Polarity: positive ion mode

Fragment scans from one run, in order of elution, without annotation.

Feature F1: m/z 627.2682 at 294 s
above 50% of base peak: [627.268]
15-50%: [624.034, 625.315, 624.312, 227.127, 439.170]
4-15%: [263.074, 453.180, 249.063, 623.035]

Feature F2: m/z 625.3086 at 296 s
above 50% of base peak: [622.029]
15-50%: [623.304, 623.032]
4-15%: [540.006, 475.994, 625.310, 435.200]
below 4%: [245.937, 477.990, 558.017]

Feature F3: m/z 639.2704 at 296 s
above 50% of base peak: [639.272, 637.319, 637.364]
15-50%: [636.371, 451.156, 636.314, 452.161, 263.088, 161.098, 621.328]

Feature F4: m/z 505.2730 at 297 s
above 50% of base peak: [505.277, 317.173]
15-50%: [503.294]
4-15%: [503.352, 318.176, 319.180, 183.178, 183.119, 502.332, 301.180]

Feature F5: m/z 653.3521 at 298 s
above 50% of base peak: [653.355, 651.336, 651.378]
15-50%: [335.182, 228.135, 167.098, 650.378, 465.252, 650.327, 267.126]

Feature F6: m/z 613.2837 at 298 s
above 50% of base peak: [611.310, 613.291]
15-50%: [263.079, 425.188, 227.125, 423.200, 245.069, 133.084]
4-15%: [123.082, 610.336]

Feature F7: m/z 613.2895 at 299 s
above 50% of base peak: [613.290]
15-50%: [611.307, 425.186]
4-15%: [227.126, 610.322, 263.079, 426.190, 597.328, 453.179, 245.065]

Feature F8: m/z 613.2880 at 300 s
above 50% of base peak: [613.297, 611.304, 425.183]
15-50%: [227.127, 597.326, 610.359, 189.114, 245.063, 397.228, 415.237]

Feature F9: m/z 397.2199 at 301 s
above 50% of base peak: [397.219]
4-15%: [137.012, 125.095, 395.196, 159.117, 123.123, 193.122, 265.143, 395.240, 83.050]

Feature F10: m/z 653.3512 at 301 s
above 50% of base peak: [653.350]
15-50%: [651.366, 651.421, 227.129, 193.117]
4-15%: [335.186, 651.286, 493.241, 147.082, 263.071]

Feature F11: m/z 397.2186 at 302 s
above 50% of base peak: [397.220]
4-15%: [83.049, 125.098, 227.135, 190.158, 197.077, 378.290, 149.095, 175.096, 93.068]

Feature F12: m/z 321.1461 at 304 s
above 50% of base peak: [263.078, 245.071]
15-50%: [321.144, 227.059, 183.035, 264.082, 176.084, 97.105]
4-15%: [189.111, 312.146]

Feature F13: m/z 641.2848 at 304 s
above 50% of base peak: [641.283]
15-50%: [227.129, 639.333, 453.180, 471.183, 263.080, 227.058]
4-15%: [638.368, 454.184, 245.067]

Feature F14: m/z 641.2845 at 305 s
above 50% of base peak: [641.285]
15-50%: [263.082, 227.127, 245.069, 471.194, 453.183]
4-15%: [454.183, 639.370, 639.339, 301.096]

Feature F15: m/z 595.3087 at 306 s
above 50% of base peak: [595.312]
15-50%: [593.386, 593.334]
4-15%: [407.202, 592.364, 99.082, 149.091, 227.126, 221.085, 281.141]

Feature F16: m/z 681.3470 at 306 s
above 50% of base peak: [681.346]
15-50%: [679.457]
4-15%: [679.336, 679.405, 437.211, 678.361, 627.391, 191.104, 367.210, 365.240]

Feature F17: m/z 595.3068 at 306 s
above 50% of base peak: [595.306, 593.325]
15-50%: [593.380, 592.346, 407.203, 133.102]
4-15%: [310.182, 592.319, 593.249, 189.118]

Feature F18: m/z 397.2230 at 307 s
above 50% of base peak: [397.221]
4-15%: [361.233, 119.087, 127.111, 295.230, 199.025, 346.203, 341.244, 285.201, 309.148]

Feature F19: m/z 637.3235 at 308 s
above 50% of base peak: [637.321]
15-50%: [635.376, 635.322, 634.359, 415.236]
4-15%: [451.228, 399.192, 599.329, 335.184, 407.753]

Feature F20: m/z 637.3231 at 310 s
above 50% of base peak: [637.318]
15-50%: [635.395, 635.371]
4-15%: [635.308, 227.126, 634.366, 95.046, 184.071, 425.228, 421.243]

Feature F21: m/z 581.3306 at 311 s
above 50% of base peak: [581.331]
15-50%: [579.313, 579.344, 578.339]
4-15%: [578.372, 578.300, 561.339, 563.279, 159.118, 165.125]

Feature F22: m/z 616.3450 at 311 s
above 50% of base peak: [227.130, 613.323, 245.938, 597.330, 415.975, 413.977, 455.988, 243.941, 540.003, 289.946]

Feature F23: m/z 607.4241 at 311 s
above 50% of base peak: [605.334, 427.367]
15-50%: [428.356, 604.347, 605.425, 604.390, 451.229, 293.216, 173.104, 155.104]

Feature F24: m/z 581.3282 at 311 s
above 50% of base peak: [581.330]
15-50%: [579.312, 579.351, 578.340]
4-15%: [99.042, 421.221, 578.405, 437.256, 413.222, 564.406]

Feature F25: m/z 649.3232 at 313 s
above 50% of base peak: [649.320]
4-15%: [647.412, 335.220, 647.327, 461.216, 337.115, 189.113, 199.144, 211.091, 321.179]

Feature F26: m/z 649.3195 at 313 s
above 50% of base peak: [649.322]
4-15%: [647.337, 475.226, 647.400, 337.100, 647.456, 337.246, 93.069, 378.197, 462.212]

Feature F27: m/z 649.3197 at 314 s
above 50% of base peak: [649.322]
15-50%: [647.339]
4-15%: [646.364, 249.110, 139.077, 401.208, 475.226, 461.219, 441.312, 647.416]

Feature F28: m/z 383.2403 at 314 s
above 50% of base peak: [383.240]
15-50%: [193.126, 349.275, 352.710, 207.121]
4-15%: [373.217, 152.067, 374.233, 263.079, 93.072]

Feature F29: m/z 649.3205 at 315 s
above 50% of base peak: [649.318]
15-50%: [647.369]
4-15%: [646.388, 646.329, 461.213, 647.306, 365.204, 569.307, 99.080, 476.226]

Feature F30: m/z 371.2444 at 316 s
above 50% of base peak: [371.245]
15-50%: [189.109, 369.264, 171.101, 369.299]
4-15%: [127.108, 227.063, 215.174, 109.098, 110.058]

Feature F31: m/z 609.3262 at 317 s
above 50% of base peak: [609.324]
15-50%: [607.310]
4-15%: [423.196, 606.326, 426.324, 435.236, 607.409, 606.441, 427.360, 606.381]

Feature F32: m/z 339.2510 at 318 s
above 50% of base peak: [339.253]
4-15%: [337.224, 337.163, 337.075, 265.136, 129.072, 229.117, 262.154, 257.166, 240.159]

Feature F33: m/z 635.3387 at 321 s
above 50% of base peak: [635.336]
15-50%: [633.365]
4-15%: [189.114, 632.395, 321.177, 365.235, 177.113, 317.211, 409.240, 437.271]

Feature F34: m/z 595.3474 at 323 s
above 50% of base peak: [595.345]
15-50%: [593.318]
4-15%: [592.345, 267.166, 407.237, 275.122, 245.137, 313.124, 409.225, 189.119]

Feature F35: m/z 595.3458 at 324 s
above 50% of base peak: [595.344]
15-50%: [593.337, 339.252, 593.291]
4-15%: [592.359, 213.110, 133.088, 121.100, 339.218, 413.260]

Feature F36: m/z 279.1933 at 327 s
above 50% of base peak: [279.193]
4-15%: [118.975, 257.125, 175.101, 248.035, 139.147, 121.069, 111.109, 109.032, 243.145]

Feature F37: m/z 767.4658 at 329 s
above 50% of base peak: [767.462, 765.416]
15-50%: [764.559, 179.101, 173.132, 433.264, 729.409, 451.309]
4-15%: [209.079, 764.412]

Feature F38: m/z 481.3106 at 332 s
above 50% of base peak: [481.315, 479.300, 478.420]
15-50%: [479.422, 479.264, 263.105]
4-15%: [309.208, 109.063, 479.361, 478.273]

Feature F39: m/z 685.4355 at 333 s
above 50% of base peak: [683.393]
15-50%: [333.154, 682.407, 151.113, 377.248, 480.284, 349.172, 231.101, 319.182, 683.326]

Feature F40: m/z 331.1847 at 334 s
above 50% of base peak: [331.189]
4-15%: [329.271, 329.204, 251.204, 302.189, 140.020, 200.090, 203.086, 231.141, 218.073]

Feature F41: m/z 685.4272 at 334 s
above 50% of base peak: [685.433]
15-50%: [683.378]
4-15%: [666.402, 682.394, 651.393, 217.088, 683.440, 161.096, 465.299, 111.064]

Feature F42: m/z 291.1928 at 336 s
above 50% of base peak: [291.193]
15-50%: [289.218]
4-15%: [175.102, 289.156, 97.102, 271.199, 119.082, 187.106, 197.017, 165.059]

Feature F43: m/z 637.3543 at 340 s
above 50% of base peak: [637.353]
15-50%: [635.347, 635.387, 561.398, 634.360, 623.427, 455.324, 275.180, 577.385]
4-15%: [377.220]

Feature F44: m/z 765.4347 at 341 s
above 50% of base peak: [765.437]
15-50%: [763.430]
4-15%: [763.472, 577.364, 763.393, 191.111, 189.111, 761.446, 762.462, 89.058]

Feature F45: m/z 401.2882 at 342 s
above 50% of base peak: [401.287]
4-15%: [399.231, 399.309, 399.273, 127.111]
below 4%: [280.194, 335.182, 209.115, 383.284, 384.281]

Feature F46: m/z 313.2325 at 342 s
above 50% of base peak: [313.235]
15-50%: [311.160]
4-15%: [141.128, 83.084, 311.194, 208.084, 275.196, 265.155, 195.118, 284.177]

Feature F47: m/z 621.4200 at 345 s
above 50% of base peak: [621.418, 540.005]
15-50%: [558.017, 477.989, 393.971, 247.932, 331.954, 413.977, 351.960]
4-15%: [287.946]

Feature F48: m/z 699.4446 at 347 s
above 50% of base peak: [699.440]
4-15%: [697.413, 696.455, 696.400, 511.346, 683.431, 511.310, 695.445]
below 4%: [415.232, 371.161]

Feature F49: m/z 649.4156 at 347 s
above 50% of base peak: [649.413]
4-15%: [647.417, 647.346, 646.414, 107.087, 379.213, 646.349, 401.228]
below 4%: [109.104, 251.132]

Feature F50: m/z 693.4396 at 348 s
above 50% of base peak: [693.438]
4-15%: [691.429, 691.370]
below 4%: [676.422, 655.417, 243.103, 401.218, 189.130, 313.186, 485.346]

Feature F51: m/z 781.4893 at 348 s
above 50% of base peak: [781.492]
4-15%: [779.461, 779.497, 779.415]
below 4%: [777.492, 420.220, 777.441, 369.228, 639.340, 777.385]

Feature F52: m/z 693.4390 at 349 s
above 50% of base peak: [693.441]
4-15%: [691.431, 493.260]
below 4%: [691.346, 185.076, 307.157, 466.314, 297.225, 175.112, 383.255]

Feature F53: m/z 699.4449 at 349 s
above 50% of base peak: [699.445]
4-15%: [697.413, 697.466, 697.390, 681.435, 696.434, 511.335, 605.426]
below 4%: [217.140, 695.415]

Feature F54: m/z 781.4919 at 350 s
above 50% of base peak: [781.491]
4-15%: [779.425, 779.507]
below 4%: [778.407, 251.125, 777.433, 321.219, 777.483, 227.114, 305.201]

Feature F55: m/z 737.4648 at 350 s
above 50% of base peak: [737.465]
4-15%: [735.440, 734.413]
below 4%: [227.128, 551.308, 135.077, 149.096, 553.334, 734.515, 181.083]

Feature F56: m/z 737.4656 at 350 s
above 50% of base peak: [737.464]
4-15%: [735.465, 735.424, 734.442]
below 4%: [227.123, 171.102, 452.297, 734.391, 419.255, 625.307]

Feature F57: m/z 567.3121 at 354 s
above 50% of base peak: [567.312, 565.300]
15-50%: [565.368, 564.351]
4-15%: [564.320, 307.264, 227.124, 171.098, 553.334, 211.092]

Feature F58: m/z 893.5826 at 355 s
above 50% of base peak: [893.590]
15-50%: [891.515]
4-15%: [891.484, 227.129, 779.480, 889.481, 890.487, 889.438, 523.269, 397.229]

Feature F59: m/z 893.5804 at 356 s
above 50% of base peak: [893.577]
15-50%: [891.474]
4-15%: [317.204, 125.093, 890.539, 283.116, 335.218, 527.295, 463.270, 874.448]

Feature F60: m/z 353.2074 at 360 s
above 50% of base peak: [353.209]
4-15%: [125.094, 251.128, 181.158, 335.304, 351.206, 344.152, 281.136, 169.153, 201.109]
